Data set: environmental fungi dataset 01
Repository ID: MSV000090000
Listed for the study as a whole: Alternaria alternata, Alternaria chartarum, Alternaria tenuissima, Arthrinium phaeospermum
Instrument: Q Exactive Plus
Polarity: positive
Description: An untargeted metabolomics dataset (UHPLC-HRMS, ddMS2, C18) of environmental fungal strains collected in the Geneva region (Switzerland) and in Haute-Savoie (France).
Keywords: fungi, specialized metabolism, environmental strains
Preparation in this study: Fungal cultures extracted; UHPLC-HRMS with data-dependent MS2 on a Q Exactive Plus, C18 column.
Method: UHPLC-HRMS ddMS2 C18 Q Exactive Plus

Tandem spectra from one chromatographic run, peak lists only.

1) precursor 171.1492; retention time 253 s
strong (>30%): 171.1492 89.0716 72.0451
medium (5-30%): 83.0862 55.0551 97.0079 148.0183
weak (<5%): 69.0706 130.0081 126.9555 144.9663

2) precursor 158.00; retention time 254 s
strong (>30%): 125.0028 97.0082
medium (5-30%): 106.9924 78.9977
weak (<5%): 139.0183 158.0029 102.0918 148.0186

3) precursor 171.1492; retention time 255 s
strong (>30%): 171.1493 89.0716 72.0452
medium (5-30%): 83.0862 55.0552 148.0187
weak (<5%): 97.0079 130.0080 144.9665 69.0705 120.0238 88.9530

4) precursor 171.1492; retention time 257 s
strong (>30%): 171.1492 89.0716 72.0452
medium (5-30%): 83.0862 55.0551 148.0184 97.0081
weak (<5%): 69.0705 130.0081 88.9531 93.0580 129.0704

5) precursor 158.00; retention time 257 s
strong (>30%): 125.0027 97.0081
medium (5-30%): 106.9924 78.9977 139.0182
weak (<5%): 148.0186 102.0918

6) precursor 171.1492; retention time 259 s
strong (>30%): 171.1493 72.0452 89.0716
medium (5-30%): 83.0863 55.0551
weak (<5%): 148.0185 97.0082 144.9662 69.0706 126.9557 120.0237 130.0080

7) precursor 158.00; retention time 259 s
strong (>30%): 125.0028 97.0082
medium (5-30%): 106.9924 78.9977
weak (<5%): 139.0184 102.0918 148.0188 158.0031

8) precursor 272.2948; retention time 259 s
strong (>30%): 272.2949
medium (5-30%): 62.0609 57.0708
weak (<5%): 71.0863 85.1018 67.0816

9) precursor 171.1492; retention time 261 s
strong (>30%): 171.1494 89.0716 72.0452
medium (5-30%): 83.0863 55.0552 148.0186 97.0082
weak (<5%): 69.0706 126.9558 144.9662 93.0581 130.0084 88.9528 57.0708

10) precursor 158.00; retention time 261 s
strong (>30%): 125.0028 97.0082
medium (5-30%): 106.9924 78.9978 139.0183
weak (<5%): 102.0919 148.0185

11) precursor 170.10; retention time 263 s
strong (>30%): 170.0965
medium (5-30%): 128.9510 146.9615 93.0579 92.0500 55.9353
weak (<5%): 146.9802 88.9690 114.9716 128.9711 65.0393 153.0699 106.9792 105.9555 87.9450

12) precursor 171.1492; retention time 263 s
strong (>30%): 171.1493 89.0716 72.0452
medium (5-30%): 83.0862 55.0551 148.0187
weak (<5%): 97.0081 120.0239 69.0706 144.9659 130.0082 126.9551

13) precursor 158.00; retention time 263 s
strong (>30%): 125.0028 97.0081
medium (5-30%): 106.9924 78.9977
weak (<5%): 139.0180 102.0919 148.0185 158.0030

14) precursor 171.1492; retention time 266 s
strong (>30%): 171.1493 89.0716 72.0452
medium (5-30%): 83.0862 55.0552 97.0082 148.0183
weak (<5%): 69.0704 144.9660 94.0609 130.0083 87.0447

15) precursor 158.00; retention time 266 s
strong (>30%): 125.0028 97.0082
medium (5-30%): 106.9924 78.9977
weak (<5%): 139.0183 148.0188 102.0919 158.0032

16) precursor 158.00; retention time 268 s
strong (>30%): 125.0028 97.0082
medium (5-30%): 106.9925 78.9978 139.0182
weak (<5%): 102.0919 148.0184 158.0032

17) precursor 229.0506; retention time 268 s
strong (>30%): 229.0505
weak (<5%): 154.1448 125.8315 176.0277

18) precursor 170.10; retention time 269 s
strong (>30%): 170.0965
medium (5-30%): 128.9510 146.9615 93.0579 92.0501
weak (<5%): 146.9803 55.9353 88.9688 114.9717 65.0393 148.9772 113.9636 123.9655 70.9584 111.9847 90.9482

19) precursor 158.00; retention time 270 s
strong (>30%): 125.0028 97.0082
medium (5-30%): 106.9924 78.9977
weak (<5%): 139.0183 102.0918 148.0182 66.0149 158.0030

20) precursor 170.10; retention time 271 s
strong (>30%): 170.0965
medium (5-30%): 128.9511 93.0579 146.9615 92.0501 55.9352
weak (<5%): 146.9803 88.9690 65.0393 114.9716 153.0701 128.9713 148.9769 72.9379 160.9769 70.9586

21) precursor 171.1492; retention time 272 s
strong (>30%): 171.1493 89.0716 72.0452
medium (5-30%): 83.0862 55.0552 148.0184
weak (<5%): 97.0082 144.9667 130.0081 93.0583 69.0705

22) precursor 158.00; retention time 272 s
strong (>30%): 125.0028 97.0082
medium (5-30%): 106.9924 78.9977
weak (<5%): 139.0181 102.0918 148.0182 158.0030

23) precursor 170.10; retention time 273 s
strong (>30%): 170.0965
medium (5-30%): 128.9510 93.0579 146.9615 92.0501
weak (<5%): 55.9353 88.9689 146.9805 114.9716 65.0394 153.0699 160.9769 70.9586 113.9641 90.9482

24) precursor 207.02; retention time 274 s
strong (>30%): 115.9645 143.0163 133.9748 55.0188
medium (5-30%): 184.0019 116.9724 115.0215 165.9913 156.9908
weak (<5%): 129.9800 119.0169 95.0859 84.9463 175.0428 102.9568 147.1169

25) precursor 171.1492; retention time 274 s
strong (>30%): 171.1492 89.0716 72.0452
medium (5-30%): 83.0862 55.0551
weak (<5%): 148.0184 97.0085 69.0706 126.9557 94.0612

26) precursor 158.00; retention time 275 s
strong (>30%): 125.0028 97.0082
medium (5-30%): 106.9925 78.9978
weak (<5%): 139.0182 102.0920 158.0032 148.0183

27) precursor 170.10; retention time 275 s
strong (>30%): 170.0965
medium (5-30%): 93.0579 146.9615 128.9510 92.0501
weak (<5%): 55.9352 146.9800 88.9690 114.9717 113.9639 65.0393 153.0702 70.9586 87.9447 148.9772

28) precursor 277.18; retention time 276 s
strong (>30%): 277.1800 235.1693
medium (5-30%): 57.0708 179.1068
weak (<5%): 219.1376 123.0442

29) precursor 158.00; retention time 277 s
strong (>30%): 125.0028 97.0082
medium (5-30%): 106.9924 78.9978
weak (<5%): 139.0183 102.0918 148.0190 111.0236 115.9646

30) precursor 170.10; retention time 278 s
strong (>30%): 170.0965
medium (5-30%): 128.9510 93.0579 146.9615 92.0501
weak (<5%): 55.9353 146.9815 88.9690 65.0395 66.9346 153.0696 114.9716 105.9559 70.9585

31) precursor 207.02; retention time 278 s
strong (>30%): 115.9644 143.0162 133.9748 55.0188
medium (5-30%): 184.0018 116.9722 165.9912 175.0429 156.9907 115.0215
weak (<5%): 129.9798 119.0169 102.9568 98.9621

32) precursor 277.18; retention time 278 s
strong (>30%): 277.1800 235.1693
medium (5-30%): 57.0708 179.1065
weak (<5%): 219.1381

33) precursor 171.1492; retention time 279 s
strong (>30%): 171.1493 89.0716 72.0452
medium (5-30%): 83.0863 55.0551
weak (<5%): 97.0078 148.0184 69.0705 144.9662 93.0581 126.9559

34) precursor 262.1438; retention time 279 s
strong (>30%): 262.1439
medium (5-30%): 246.1121 247.1197 203.1304
weak (<5%): 202.1234 239.0957 232.0972 206.0825 198.0282 88.0222

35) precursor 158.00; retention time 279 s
strong (>30%): 125.0028 97.0082
medium (5-30%): 106.9924 78.9977
weak (<5%): 102.0918 148.0188 139.0180 158.0028

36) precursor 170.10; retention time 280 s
strong (>30%): 170.0965
medium (5-30%): 93.0579 128.9510 146.9614 92.0500
weak (<5%): 55.9353 146.9800 88.9689 70.9587 66.9354 160.9773 153.0701 65.0394 128.9710 114.9721

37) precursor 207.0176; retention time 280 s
strong (>30%): 115.9644 143.0163 133.9748 55.0187
medium (5-30%): 184.0016 116.9722 115.0215 165.9914 156.9911 74.9383
weak (<5%): 175.0430 129.9798

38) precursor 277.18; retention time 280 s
strong (>30%): 277.1800 235.1693
medium (5-30%): 57.0707 179.1067
weak (<5%): 74.1054

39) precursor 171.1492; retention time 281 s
strong (>30%): 171.1493 89.0716 72.0452
medium (5-30%): 83.0862 55.0551
weak (<5%): 148.0186 97.0080 69.0707 93.0581 94.0609 92.0501 126.9554 144.9660

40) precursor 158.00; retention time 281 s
strong (>30%): 125.0028 97.0081
medium (5-30%): 106.9924 78.9977
weak (<5%): 102.0919 139.0183 148.0185

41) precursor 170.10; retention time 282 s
strong (>30%): 170.0965
medium (5-30%): 93.0579 128.9510 146.9615 92.0501
weak (<5%): 55.9353 146.9816 88.9688 65.0393 148.9773 114.9720 105.9551 153.0696 160.9770

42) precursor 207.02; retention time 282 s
strong (>30%): 115.9645 133.9748 55.0187 143.0164 184.0016
medium (5-30%): 116.9722 165.9909 115.0218 156.9911 129.9803
weak (<5%): 142.9744 74.9381 98.9618

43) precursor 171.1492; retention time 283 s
strong (>30%): 171.1493 89.0716 72.0452
medium (5-30%): 83.0862 55.0551
weak (<5%): 148.0186 97.0082 69.0706 88.9531 93.0582 94.0615

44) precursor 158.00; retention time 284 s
strong (>30%): 125.0028 97.0082
medium (5-30%): 106.9924 78.9977 102.0918
weak (<5%): 139.0181 148.0182 158.0027 115.9646

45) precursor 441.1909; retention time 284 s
strong (>30%): 249.1120 95.0497 67.0551
medium (5-30%): 181.0497
weak (<5%): 181.0855 65.0395 207.0656 83.0136 320.8727 75.0849

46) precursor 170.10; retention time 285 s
strong (>30%): 170.0965
medium (5-30%): 93.0579 128.9510 146.9615 92.0501
weak (<5%): 55.9352 88.9692 146.9816 153.0699 70.9587 65.0393 114.9717 160.9772 128.9711 143.0856 90.9482 113.9641

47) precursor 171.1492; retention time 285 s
strong (>30%): 171.1493 89.0716 72.0452
medium (5-30%): 83.0863 55.0551
weak (<5%): 97.0079 148.0186 69.0705 126.9555 88.9530 93.0531

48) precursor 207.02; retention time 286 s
strong (>30%): 115.9644 133.9748 143.0163 55.0187
medium (5-30%): 184.0015 116.9722 115.0217 165.9912
weak (<5%): 156.9909 119.0161 175.0427 129.9797

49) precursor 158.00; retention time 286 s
strong (>30%): 125.0028 97.0081
medium (5-30%): 106.9924 78.9977 102.0918 139.0184
weak (<5%): 148.0186 115.9644

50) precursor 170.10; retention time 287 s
strong (>30%): 170.0965
medium (5-30%): 93.0579 128.9510 146.9615 92.0501
weak (<5%): 55.9353 146.9800 88.9690 114.9717 153.0700 70.9585 160.9769 72.9375 65.0393

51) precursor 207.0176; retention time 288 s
strong (>30%): 115.9645 133.9748 143.0164 55.0187
medium (5-30%): 116.9723 184.0018 165.9910 115.0216 156.9908
weak (<5%): 175.0427 119.0168 192.1466 84.9462 129.9801
